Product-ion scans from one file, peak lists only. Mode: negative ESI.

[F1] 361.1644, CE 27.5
ions <- data.frame(productMz = c(253.106, 236.099, 235.095, 218.088, 217.085, 209.116, 167.107, 149.096, 59.013),
  y = c(6, 7, 100, 2, 37, 7, 2, 2, 3))

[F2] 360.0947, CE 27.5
ions <- data.frame(productMz = c(139.023, 138.019, 108.021, 59.013),
  y = c(4, 100, 6, 5))

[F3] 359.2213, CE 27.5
ions <- data.frame(productMz = c(359.221, 278.221, 277.218, 59.013),
  y = c(25, 10, 100, 24))

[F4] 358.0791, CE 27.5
ions <- data.frame(productMz = c(179.055, 178.014, 151.003, 150.019, 141.019, 140.011, 134.024, 125.024, 123.008, 119.034, 113.023, 106.029, 101.024, 95.013, 89.023, 85.028, 71.013, 59.013),
  y = c(19, 100, 29, 28, 9, 12, 24, 13, 45, 23, 27, 24, 32, 17, 77, 16, 77, 91))

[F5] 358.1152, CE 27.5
ions <- data.frame(productMz = c(358.115, 298.094, 238.072, 197.064, 196.061, 194.082, 166.087, 153.074, 152.071, 132.081, 113.023, 109.084, 109.029, 108.081, 85.028, 71.013, 59.013),
  y = c(8, 7, 10, 4, 59, 8, 16, 2, 69, 2, 2, 4, 2, 100, 2, 3, 4))

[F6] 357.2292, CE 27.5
ions <- data.frame(productMz = c(357.229, 313.276, 311.261, 243.161, 225.150, 211.134, 201.150, 193.123, 171.139, 171.102, 125.097, 95.049, 87.044, 84.021, 83.049, 73.028, 59.013, 57.033),
  y = c(100, 20, 7, 14, 23, 5, 6, 17, 7, 20, 5, 8, 15, 8, 5, 9, 7, 5))

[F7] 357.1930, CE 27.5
ions <- data.frame(productMz = c(357.193, 339.181, 321.170, 237.113, 219.102, 209.119, 201.114, 185.082, 171.103, 167.071, 143.071, 125.060, 121.029, 108.021, 99.044, 75.008, 71.013, 59.013),
  y = c(61, 31, 40, 53, 28, 47, 47, 51, 100, 28, 51, 51, 62, 29, 33, 42, 32, 39))

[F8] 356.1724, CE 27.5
ions <- data.frame(productMz = c(61.987, 59.013),
  y = c(100, 7))

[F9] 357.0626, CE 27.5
ions <- data.frame(productMz = c(357.063, 313.073, 225.056, 181.066, 180.058, 122.032, 121.029),
  y = c(38, 8, 6, 6, 2, 4, 100))

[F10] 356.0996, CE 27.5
ions <- data.frame(productMz = c(356.099, 296.078, 236.057, 217.014, 194.046, 192.066, 164.071, 151.059, 150.056, 108.081, 107.069, 106.065, 59.013),
  y = c(11, 4, 5, 2, 27, 7, 10, 2, 50, 5, 4, 100, 2))

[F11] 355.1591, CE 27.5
ions <- data.frame(productMz = c(355.159, 225.223, 117.928, 116.928, 115.920, 99.925),
  y = c(86, 2, 4, 100, 30, 54))

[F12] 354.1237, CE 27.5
ions <- data.frame(productMz = c(68.024, 59.013),
  y = c(2, 100))

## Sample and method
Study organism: Macadamia ternifolia
Mass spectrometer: Q Exactive
Study: Reference metabolome of Macadamia ternifolia, several tissues, redundant spectra removed
